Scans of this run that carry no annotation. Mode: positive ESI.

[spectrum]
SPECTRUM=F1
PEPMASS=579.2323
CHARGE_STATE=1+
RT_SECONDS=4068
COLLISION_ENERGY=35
Mass	Abund (%)
431.313	17
449.306	23
497.296	10
515.269	21
525.332	16
533.302	15
543.303	45
544.381	14
561.283	100
562.380	29

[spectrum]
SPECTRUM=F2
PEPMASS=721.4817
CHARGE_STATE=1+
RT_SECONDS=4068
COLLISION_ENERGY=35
Mass	Abund (%)
327.291	10
345.312	28
346.371	5
359.340	11
377.385	100
378.371	18

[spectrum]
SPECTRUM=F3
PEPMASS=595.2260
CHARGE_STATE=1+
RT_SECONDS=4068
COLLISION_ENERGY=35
Mass	Abund (%)
447.231	39
449.272	19
483.183	33
513.259	19
531.248	24
549.339	20
559.325	37
563.504	85
576.429	26
577.349	100

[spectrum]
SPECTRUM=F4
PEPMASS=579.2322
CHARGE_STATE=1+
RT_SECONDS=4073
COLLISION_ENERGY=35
Mass	Abund (%)
413.313	10
431.325	20
449.204	29
497.269	17
515.294	23
525.372	20
533.409	13
543.319	44
560.304	11
561.348	100

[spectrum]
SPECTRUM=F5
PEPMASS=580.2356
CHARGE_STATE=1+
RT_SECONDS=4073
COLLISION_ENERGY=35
Mass	Abund (%)
431.250	21
449.226	25
497.276	12
515.303	21
525.303	14
533.296	15
543.329	46
544.330	16
561.331	100
562.327	28

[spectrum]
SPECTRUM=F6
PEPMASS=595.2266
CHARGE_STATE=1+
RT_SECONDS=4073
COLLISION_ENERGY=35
Mass	Abund (%)
429.247	20
447.257	36
483.404	33
531.256	26
549.406	22
559.404	33
563.573	27
567.368	19
576.322	20
577.416	100

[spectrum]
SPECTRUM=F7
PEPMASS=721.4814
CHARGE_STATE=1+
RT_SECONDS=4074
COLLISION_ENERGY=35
Mass	Abund (%)
345.322	23
359.359	12
377.294	100

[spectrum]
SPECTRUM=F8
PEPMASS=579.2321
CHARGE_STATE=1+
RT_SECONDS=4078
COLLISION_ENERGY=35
Mass	Abund (%)
413.390	9
431.298	24
449.354	26
497.279	16
515.296	27
525.451	18
533.429	11
543.330	54
560.526	18
561.350	100

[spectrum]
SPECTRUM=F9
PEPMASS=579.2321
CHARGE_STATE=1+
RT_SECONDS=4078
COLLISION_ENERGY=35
Mass	Abund (%)
431.250	18
449.265	29
497.288	11
515.260	23
525.361	15
533.265	13
543.311	47
544.374	12
561.315	100
562.395	28

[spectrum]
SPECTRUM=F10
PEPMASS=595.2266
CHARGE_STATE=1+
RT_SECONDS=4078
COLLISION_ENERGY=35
Mass	Abund (%)
429.234	18
447.144	43
483.287	34
513.281	14
531.309	22
549.355	21
559.426	37
567.410	21
576.493	25
577.337	100

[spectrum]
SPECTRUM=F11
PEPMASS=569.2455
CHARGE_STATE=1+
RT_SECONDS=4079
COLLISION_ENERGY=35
Mass	Abund (%)
309.168	32
327.146	22
403.391	22
421.397	29
439.382	29
524.395	89
525.379	45
550.701	44
551.403	100
560.150	22

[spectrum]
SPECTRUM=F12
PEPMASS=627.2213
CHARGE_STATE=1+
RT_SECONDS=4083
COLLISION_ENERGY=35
Mass	Abund (%)
443.285	100
459.999	18
461.125	87
478.310	54
479.497	27
488.760	56
593.458	25
595.523	30
608.727	33
609.415	28

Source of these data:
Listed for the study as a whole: Petroselinum crispum, blank sample
Acquired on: LTQ-FT (Thermo Fisher Scientific)
Sample: treatment: cultivation shelf grown, 15N labeled; tissue: root; cultivar: Paramount
Study: LC-MS analysis of parsley
